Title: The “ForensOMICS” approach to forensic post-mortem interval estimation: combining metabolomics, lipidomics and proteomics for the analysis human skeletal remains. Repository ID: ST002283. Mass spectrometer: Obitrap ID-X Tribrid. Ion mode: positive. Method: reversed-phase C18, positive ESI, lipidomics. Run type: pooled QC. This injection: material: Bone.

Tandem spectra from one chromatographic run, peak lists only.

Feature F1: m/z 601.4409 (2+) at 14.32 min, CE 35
117.091 | 116; 133.086 | 1000; 134.089 | 84; 155.099 | 69; 173.454 | 56; 173.464 | 84; 175.097 | 62; 177.112 | 466; 199.126 | 128; 221.139 | 262; 243.152 | 70; 265.165 | 92; 283.176 | 53; 309.191 | 61; 313.311 | 136; 353.218 | 47; 357.337 | 92; 397.244 | 63; 415.256 | 93; 416.259 | 160; 472.288 | 79; 584.445 | 62; 592.926 | 50; 635.387 | 55; 679.413 | 72; 696.439 | 70; 723.440 | 64; 740.464 | 58; 784.491 | 94; 811.491 | 59; 828.520 | 66; 876.664 | 55; 920.688 | 70; 964.713 | 70; 965.721 | 50; 1008.739 | 58

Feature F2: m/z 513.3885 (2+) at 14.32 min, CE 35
102.068 | 92; 117.091 | 85; 131.070 | 50; 133.086 | 1000; 134.089 | 83; 147.357 | 60; 173.462 | 106; 177.112 | 519; 178.116 | 54; 199.126 | 229; 221.139 | 254; 239.150 | 57; 243.152 | 56; 265.165 | 61; 283.176 | 122; 309.191 | 74; 313.311 | 68; 327.202 | 221; 328.206 | 211; 353.219 | 52; 357.337 | 54; 384.237 | 175; 384.739 | 82; 397.245 | 46; 496.395 | 65; 503.308 | 73; 547.333 | 115; 564.361 | 62; 591.359 | 120; 635.387 | 89; 652.416 | 54; 679.413 | 110; 696.440 | 49; 788.612 | 46; 832.636 | 64; 876.658 | 51

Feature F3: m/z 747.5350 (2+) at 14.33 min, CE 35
133.086 | 1000; 140.083 | 68; 145.171 | 63; 165.109 | 76; 167.892 | 64; 173.454 | 492; 173.464 | 467; 175.096 | 80; 177.112 | 542; 194.637 | 68; 199.125 | 113; 207.921 | 79; 221.139 | 283; 229.651 | 90; 285.351 | 82; 292.328 | 105; 309.190 | 110; 329.221 | 93; 341.342 | 178; 349.314 | 87; 381.762 | 90; 385.368 | 176; 594.416 | 98; 739.516 | 115; 747.537 | 302; 872.539 | 89; 900.103 | 91; 916.571 | 156; 917.575 | 110; 1004.621 | 127; 1005.644 | 88; 1212.881 | 149; 1213.880 | 135

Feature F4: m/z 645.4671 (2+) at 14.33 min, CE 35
117.091 | 226; 124.081 | 64; 131.070 | 56; 133.086 | 1000; 134.474 | 54; 135.865 | 53; 155.099 | 89; 173.455 | 284; 173.464 | 281; 177.112 | 543; 190.264 | 53; 199.126 | 221; 207.638 | 53; 217.149 | 54; 221.139 | 335; 243.152 | 149; 265.165 | 138; 283.175 | 68; 309.192 | 92; 313.311 | 186; 353.219 | 83; 357.337 | 75; 436.203 | 59; 558.402 | 60; 679.413 | 68; 696.442 | 77; 740.464 | 90; 784.491 | 76; 828.516 | 82; 872.544 | 66; 881.099 | 63; 920.686 | 91; 960.603 | 96; 1008.743 | 100; 1052.763 | 106; 1096.790 | 113

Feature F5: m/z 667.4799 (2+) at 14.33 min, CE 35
131.070 | 80; 133.086 | 1000; 134.090 | 76; 147.335 | 64; 147.356 | 152; 147.365 | 79; 147.375 | 78; 155.099 | 63; 161.117 | 58; 173.461 | 354; 175.097 | 69; 177.112 | 504; 199.126 | 193; 221.139 | 184; 221.641 | 71; 229.652 | 83; 243.153 | 88; 251.665 | 65; 265.165 | 82; 283.175 | 97; 309.191 | 107; 313.311 | 86; 353.219 | 98; 357.339 | 81; 397.244 | 70; 658.969 | 83; 659.472 | 71; 740.468 | 59; 784.492 | 114; 828.513 | 65; 829.525 | 87; 872.542 | 105; 965.717 | 76; 1048.623 | 58; 1052.769 | 83; 1053.767 | 65

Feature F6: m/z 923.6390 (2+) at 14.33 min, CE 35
173.453 | 230; 173.462 | 1000; 177.112 | 150; 178.116 | 75; 180.229 | 66; 202.936 | 78; 213.538 | 88; 218.731 | 63; 245.802 | 65; 267.183 | 80; 277.501 | 78; 295.824 | 79; 310.399 | 76; 327.430 | 79; 332.646 | 84; 334.555 | 77; 557.812 | 78; 747.306 | 80; 938.735 | 79; 1774.522 | 90

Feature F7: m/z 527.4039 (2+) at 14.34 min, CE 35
107.945 | 46; 112.697 | 45; 128.843 | 56; 133.086 | 392; 135.000 | 46; 173.459 | 1000; 177.113 | 199; 197.635 | 52; 199.125 | 74; 216.001 | 53; 249.550 | 63; 327.202 | 62; 328.205 | 61; 384.237 | 110; 441.353 | 66; 510.409 | 107; 959.400 | 76

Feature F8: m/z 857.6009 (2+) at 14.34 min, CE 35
173.455 | 990; 173.465 | 1000; 177.112 | 753; 217.504 | 289; 226.689 | 203; 296.810 | 214; 341.344 | 393; 437.736 | 248; 668.232 | 240; 849.589 | 272; 884.978 | 300; 1080.968 | 270; 1477.823 | 275

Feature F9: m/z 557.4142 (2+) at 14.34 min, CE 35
117.091 | 58; 127.162 | 58; 133.086 | 878; 134.089 | 58; 158.719 | 60; 165.627 | 66; 173.461 | 1000; 175.098 | 60; 177.112 | 416; 204.460 | 60; 208.564 | 66; 220.202 | 64; 221.139 | 197; 229.651 | 60; 243.152 | 110; 265.165 | 84; 287.511 | 71; 296.628 | 64; 309.740 | 60; 313.311 | 127; 357.337 | 78; 360.294 | 67; 371.228 | 71; 372.231 | 94; 374.613 | 71; 380.311 | 74; 390.099 | 77; 428.263 | 109; 548.898 | 79; 635.392 | 72; 645.456 | 74; 679.411 | 100; 870.991 | 67; 908.351 | 84; 920.689 | 76; 1015.861 | 81

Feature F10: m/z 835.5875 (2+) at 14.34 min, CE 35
138.195 | 122; 147.139 | 120; 147.283 | 124; 147.340 | 136; 147.350 | 253; 147.360 | 485; 147.370 | 238; 147.381 | 120; 147.389 | 159; 154.667 | 108; 173.462 | 1000; 175.097 | 196; 177.113 | 523; 180.141 | 133; 221.138 | 172; 227.447 | 142; 243.655 | 132; 257.044 | 142; 353.219 | 194; 481.034 | 144; 629.699 | 168; 1085.114 | 200; 1085.447 | 182; 1185.058 | 164; 1301.931 | 219

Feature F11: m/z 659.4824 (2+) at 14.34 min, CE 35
117.091 | 109; 133.086 | 1000; 134.089 | 67; 155.100 | 60; 173.456 | 397; 173.465 | 260; 176.703 | 52; 177.112 | 566; 199.126 | 153; 199.627 | 56; 201.744 | 59; 220.717 | 66; 221.139 | 304; 243.152 | 127; 265.165 | 71; 267.500 | 52; 275.494 | 56; 283.176 | 77; 283.210 | 66; 307.149 | 58; 309.192 | 152; 330.777 | 54; 341.342 | 80; 353.217 | 79; 385.369 | 110; 428.373 | 66; 505.523 | 78; 505.606 | 63; 651.472 | 65; 679.411 | 75; 784.492 | 73; 873.553 | 78; 992.751 | 84; 993.746 | 81; 1036.773 | 207; 1080.798 | 70

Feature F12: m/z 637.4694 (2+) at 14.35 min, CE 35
117.091 | 178; 117.987 | 65; 131.070 | 88; 133.086 | 1000; 142.727 | 67; 144.504 | 75; 150.324 | 71; 155.099 | 79; 173.454 | 205; 173.463 | 652; 177.112 | 523; 178.116 | 81; 189.478 | 77; 199.125 | 207; 221.138 | 454; 221.149 | 83; 229.652 | 122; 265.165 | 136; 309.192 | 155; 332.609 | 79; 341.343 | 143; 342.343 | 81; 353.218 | 108; 388.938 | 88; 413.542 | 90; 628.955 | 150; 729.197 | 89; 742.318 | 102; 767.466 | 123; 784.491 | 151; 855.510 | 111; 872.539 | 95; 1036.769 | 132; 1080.795 | 95

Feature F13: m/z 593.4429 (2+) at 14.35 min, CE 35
113.424 | 60; 114.705 | 55; 117.091 | 83; 133.086 | 530; 134.594 | 55; 140.847 | 70; 150.906 | 65; 173.452 | 142; 173.462 | 1000; 177.112 | 311; 177.120 | 79; 187.003 | 74; 190.628 | 69; 197.524 | 82; 199.126 | 112; 221.139 | 142; 230.424 | 66; 270.022 | 79; 365.413 | 107; 385.370 | 98; 409.310 | 78; 432.382 | 89; 455.847 | 77; 458.267 | 72; 721.094 | 85; 765.495 | 79; 799.650 | 74; 820.014 | 79; 897.167 | 89; 950.065 | 99

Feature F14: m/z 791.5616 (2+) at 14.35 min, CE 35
133.086 | 1000; 134.090 | 106; 173.456 | 569; 173.466 | 205; 177.112 | 464; 197.958 | 59; 199.126 | 113; 200.067 | 58; 206.527 | 57; 221.139 | 284; 243.151 | 81; 251.665 | 90; 270.946 | 57; 309.191 | 88; 341.343 | 141; 353.218 | 105; 355.793 | 75; 357.478 | 73; 375.302 | 64; 385.369 | 151; 443.229 | 72; 529.707 | 65; 768.714 | 65; 783.546 | 65; 791.566 | 210; 945.047 | 64; 960.597 | 95; 1048.649 | 105; 1060.967 | 67; 1073.567 | 73; 1092.668 | 98; 1168.838 | 91; 1213.875 | 88; 1257.907 | 82; 1300.924 | 93; 1389.734 | 82

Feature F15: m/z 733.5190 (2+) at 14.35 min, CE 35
131.070 | 112; 133.086 | 1000; 134.089 | 49; 147.336 | 71; 147.346 | 49; 147.356 | 185; 147.365 | 77; 147.375 | 68; 155.099 | 57; 165.750 | 50; 166.031 | 55; 167.034 | 52; 173.457 | 363; 175.097 | 75; 177.112 | 456; 199.126 | 68; 221.139 | 207; 229.652 | 91; 243.152 | 91; 265.165 | 54; 297.500 | 59; 313.310 | 157; 326.305 | 59; 327.018 | 57; 327.202 | 60; 357.337 | 89; 358.089 | 58; 422.867 | 60; 666.508 | 73; 696.632 | 70; 725.005 | 94; 810.258 | 63; 1092.666 | 79; 1097.801 | 75; 1228.872 | 73; 1237.977 | 68

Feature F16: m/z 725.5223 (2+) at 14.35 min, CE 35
131.071 | 69; 133.086 | 1000; 155.100 | 61; 161.118 | 87; 173.455 | 358; 173.465 | 313; 177.112 | 543; 199.126 | 221; 221.139 | 405; 229.652 | 157; 243.151 | 98; 251.665 | 71; 283.176 | 80; 309.192 | 114; 341.342 | 234; 353.218 | 174; 385.369 | 133; 591.364 | 63; 717.008 | 133; 717.509 | 232; 725.521 | 202; 811.495 | 72; 872.545 | 95; 916.570 | 128; 960.597 | 140; 961.598 | 115; 1004.627 | 89; 1048.652 | 111; 1080.800 | 109; 1124.828 | 83; 1125.823 | 89; 1141.349 | 73; 1168.850 | 92; 1169.857 | 90; 1212.871 | 131; 1213.880 | 125

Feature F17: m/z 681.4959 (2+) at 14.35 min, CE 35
119.378 | 60; 133.086 | 976; 150.604 | 60; 155.099 | 70; 157.527 | 58; 167.202 | 58; 173.459 | 1000; 177.112 | 501; 191.837 | 67; 199.125 | 198; 204.515 | 70; 221.138 | 250; 237.389 | 78; 243.152 | 117; 251.665 | 149; 265.165 | 174; 309.192 | 87; 332.523 | 91; 341.342 | 136; 353.219 | 110; 385.371 | 112; 397.246 | 119; 403.591 | 80; 482.887 | 86; 496.270 | 105; 637.313 | 86; 660.760 | 93; 664.463 | 150; 681.493 | 154; 887.433 | 90; 1014.417 | 79; 1036.773 | 109; 1080.799 | 103; 1094.336 | 87; 1124.827 | 152; 1187.542 | 92

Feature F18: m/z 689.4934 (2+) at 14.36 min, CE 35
131.071 | 49; 133.086 | 1000; 134.089 | 42; 155.099 | 58; 173.461 | 535; 175.097 | 65; 177.112 | 390; 199.126 | 67; 221.139 | 209; 243.152 | 68; 265.165 | 80; 284.618 | 43; 309.192 | 104; 313.311 | 115; 314.315 | 45; 353.219 | 54; 357.336 | 67; 363.573 | 42; 399.313 | 43; 620.995 | 45; 680.977 | 67; 704.871 | 46; 811.495 | 70; 872.549 | 54; 899.541 | 43; 916.570 | 49; 943.572 | 50; 961.586 | 58; 1004.619 | 43; 1052.767 | 80; 1053.767 | 49; 1096.798 | 101; 1097.797 | 62; 1140.818 | 65; 1141.816 | 56; 1205.767 | 53

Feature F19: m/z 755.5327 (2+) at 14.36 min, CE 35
128.712 | 47; 131.070 | 117; 133.086 | 1000; 134.089 | 67; 142.652 | 57; 143.781 | 39; 148.861 | 38; 153.478 | 46; 173.454 | 168; 173.463 | 506; 175.096 | 70; 177.112 | 453; 199.126 | 112; 221.139 | 223; 283.176 | 76; 313.029 | 51; 313.311 | 164; 353.219 | 57; 357.337 | 102; 397.245 | 56; 441.271 | 79; 716.365 | 54; 744.794 | 67; 747.521 | 118; 755.532 | 206; 809.608 | 65; 1004.620 | 80; 1027.439 | 68; 1048.656 | 82; 1050.516 | 78; 1097.790 | 65; 1185.846 | 82; 1272.910 | 78; 1273.902 | 78

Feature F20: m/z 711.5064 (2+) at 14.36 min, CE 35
133.086 | 1000; 147.339 | 85; 147.349 | 101; 147.359 | 207; 147.368 | 91; 147.378 | 61; 173.458 | 372; 177.112 | 458; 199.126 | 128; 202.748 | 59; 218.331 | 61; 221.139 | 159; 229.653 | 79; 243.152 | 94; 265.165 | 113; 309.192 | 69; 313.311 | 165; 357.337 | 157; 431.889 | 67; 463.888 | 58; 538.521 | 63; 703.493 | 89; 711.507 | 140; 786.211 | 59; 811.498 | 65; 832.624 | 59; 844.895 | 65; 872.544 | 81; 916.572 | 107; 1008.735 | 93; 1052.769 | 131; 1097.798 | 59; 1140.820 | 87; 1141.843 | 65; 1184.842 | 94; 1324.866 | 67

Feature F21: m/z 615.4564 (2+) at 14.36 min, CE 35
117.091 | 141; 131.070 | 91; 133.086 | 1000; 155.099 | 53; 161.117 | 62; 166.903 | 56; 173.460 | 640; 176.582 | 51; 177.112 | 493; 178.934 | 53; 199.125 | 88; 199.627 | 62; 221.139 | 162; 243.152 | 108; 251.666 | 68; 265.576 | 66; 283.175 | 127; 309.191 | 79; 341.343 | 153; 353.217 | 98; 505.387 | 57; 607.445 | 78; 636.386 | 77; 680.413 | 71; 723.438 | 81; 740.461 | 75; 784.491 | 95; 800.656 | 61; 816.643 | 60; 828.523 | 86; 860.668 | 80; 904.702 | 71; 916.559 | 71; 992.746 | 69; 1010.420 | 70; 1033.327 | 74

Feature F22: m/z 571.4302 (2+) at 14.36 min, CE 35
117.091 | 114; 124.081 | 62; 133.086 | 1000; 134.089 | 69; 155.099 | 67; 173.461 | 423; 177.112 | 498; 199.126 | 179; 221.139 | 317; 243.151 | 79; 265.165 | 52; 309.191 | 89; 341.343 | 115; 371.230 | 145; 372.233 | 71; 385.370 | 117; 397.245 | 55; 428.262 | 197; 437.277 | 55; 547.335 | 81; 554.436 | 113; 562.917 | 73; 564.365 | 60; 591.359 | 90; 635.386 | 106; 679.413 | 76; 696.438 | 132; 723.444 | 75; 740.466 | 88; 767.469 | 52; 829.519 | 59; 843.639 | 53; 904.698 | 83; 905.695 | 57; 948.720 | 57; 992.744 | 73

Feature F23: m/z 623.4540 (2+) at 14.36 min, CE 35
117.091 | 154; 131.071 | 86; 133.086 | 1000; 134.090 | 82; 155.099 | 78; 173.456 | 412; 173.465 | 220; 175.097 | 57; 177.112 | 427; 199.126 | 155; 221.139 | 407; 229.652 | 68; 243.152 | 102; 261.536 | 54; 265.165 | 100; 269.285 | 69; 273.678 | 58; 283.175 | 64; 309.191 | 76; 313.311 | 140; 353.218 | 113; 357.338 | 92; 397.245 | 80; 420.941 | 62; 581.616 | 56; 679.416 | 75; 723.443 | 59; 740.469 | 67; 767.464 | 81; 784.492 | 120; 811.490 | 78; 828.517 | 110; 964.717 | 84; 1008.739 | 83; 1052.770 | 73; 1073.932 | 63

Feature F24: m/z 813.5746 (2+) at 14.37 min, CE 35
155.099 | 87; 161.118 | 128; 173.460 | 1000; 175.097 | 140; 177.112 | 809; 219.124 | 76; 221.139 | 378; 229.652 | 97; 243.152 | 138; 265.165 | 110; 283.176 | 92; 297.317 | 91; 309.191 | 176; 341.343 | 210; 377.807 | 75; 385.370 | 202; 404.446 | 72; 623.511 | 76; 784.964 | 85; 805.062 | 181; 805.561 | 215; 813.574 | 271; 863.233 | 82; 960.596 | 95; 1004.619 | 109; 1048.645 | 84; 1081.811 | 97; 1093.683 | 134; 1136.703 | 91; 1169.844 | 119; 1212.873 | 102; 1256.897 | 90; 1345.964 | 83; 1388.984 | 93; 1389.989 | 115; 1434.012 | 96

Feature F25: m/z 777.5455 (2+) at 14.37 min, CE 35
131.071 | 85; 132.767 | 45; 133.086 | 1000; 143.259 | 48; 147.039 | 42; 161.117 | 53; 173.455 | 245; 173.464 | 261; 175.097 | 114; 177.112 | 438; 198.783 | 51; 199.126 | 117; 221.139 | 268; 229.652 | 78; 243.152 | 48; 255.155 | 63; 263.994 | 52; 265.166 | 91; 271.439 | 55; 304.865 | 54; 309.192 | 70; 313.311 | 158; 327.201 | 75; 336.715 | 59; 353.219 | 65; 357.337 | 137; 584.158 | 54; 769.030 | 69; 769.531 | 119; 877.819 | 56; 916.576 | 77; 1048.646 | 93; 1066.960 | 68; 1136.706 | 72

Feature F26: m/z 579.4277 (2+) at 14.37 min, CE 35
117.091 | 101; 133.086 | 1000; 146.094 | 47; 147.359 | 82; 173.454 | 71; 173.464 | 116; 175.097 | 47; 177.112 | 474; 199.126 | 153; 221.139 | 249; 221.640 | 54; 229.652 | 63; 239.149 | 49; 243.152 | 74; 265.165 | 63; 283.175 | 72; 313.311 | 101; 353.219 | 71; 357.337 | 101; 397.244 | 62; 450.277 | 112; 547.333 | 57; 570.914 | 68; 591.361 | 53; 635.386 | 52; 652.411 | 56; 679.412 | 110; 696.441 | 97; 723.439 | 90; 740.465 | 75; 784.490 | 76; 811.491 | 67; 876.661 | 88; 920.688 | 109; 921.691 | 54; 964.715 | 68

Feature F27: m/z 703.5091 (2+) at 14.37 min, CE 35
131.070 | 74; 133.086 | 1000; 146.094 | 53; 173.458 | 696; 177.112 | 482; 186.259 | 50; 199.126 | 127; 199.627 | 52; 221.139 | 209; 226.296 | 52; 227.690 | 51; 229.651 | 56; 237.667 | 54; 243.154 | 54; 244.779 | 60; 251.666 | 52; 257.712 | 60; 276.732 | 51; 283.176 | 85; 332.817 | 50; 336.403 | 51; 341.343 | 113; 353.219 | 97; 355.792 | 64; 362.098 | 49; 377.258 | 50; 379.634 | 48; 385.370 | 122; 596.459 | 54; 695.496 | 82; 756.874 | 62; 828.514 | 112; 993.755 | 67; 1000.001 | 55; 1081.807 | 74; 1257.893 | 77

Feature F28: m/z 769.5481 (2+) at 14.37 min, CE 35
131.070 | 47; 131.099 | 41; 133.086 | 1000; 134.333 | 51; 135.628 | 39; 145.920 | 41; 161.117 | 51; 173.459 | 711; 173.469 | 107; 175.096 | 100; 177.112 | 464; 199.126 | 135; 221.139 | 278; 224.840 | 50; 243.152 | 90; 254.776 | 53; 265.166 | 76; 309.193 | 81; 333.779 | 61; 341.343 | 223; 353.218 | 94; 385.369 | 136; 397.245 | 67; 460.088 | 57; 576.922 | 69; 761.036 | 66; 761.534 | 136; 769.547 | 290; 811.491 | 79; 1005.626 | 80; 1048.658 | 82; 1212.875 | 99; 1301.933 | 96; 1344.988 | 74; 1490.593 | 64

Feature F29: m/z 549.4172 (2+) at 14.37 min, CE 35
104.522 | 46; 105.977 | 44; 107.049 | 66; 107.260 | 49; 117.091 | 124; 119.474 | 52; 124.081 | 78; 129.471 | 60; 132.603 | 60; 133.086 | 1000; 140.816 | 82; 141.052 | 64; 167.813 | 67; 173.454 | 313; 173.463 | 812; 174.165 | 77; 177.112 | 480; 197.226 | 73; 199.126 | 101; 199.629 | 75; 221.139 | 225; 235.870 | 75; 243.152 | 114; 248.230 | 86; 341.342 | 132; 406.250 | 165; 414.062 | 81; 429.583 | 82; 432.076 | 99; 527.015 | 88; 551.421 | 94; 636.393 | 95; 1070.466 | 94

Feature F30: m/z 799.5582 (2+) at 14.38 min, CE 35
133.086 | 1000; 134.090 | 62; 155.099 | 83; 159.429 | 61; 161.802 | 62; 167.044 | 62; 173.454 | 214; 173.463 | 540; 177.112 | 492; 210.866 | 61; 221.139 | 328; 260.904 | 74; 265.372 | 72; 283.176 | 78; 313.311 | 168; 316.486 | 68; 353.217 | 93; 357.337 | 138; 358.373 | 69; 399.469 | 78; 405.083 | 74; 481.420 | 73; 664.419 | 76; 791.542 | 89; 799.558 | 294; 1008.733 | 77; 1181.704 | 97; 1405.979 | 102
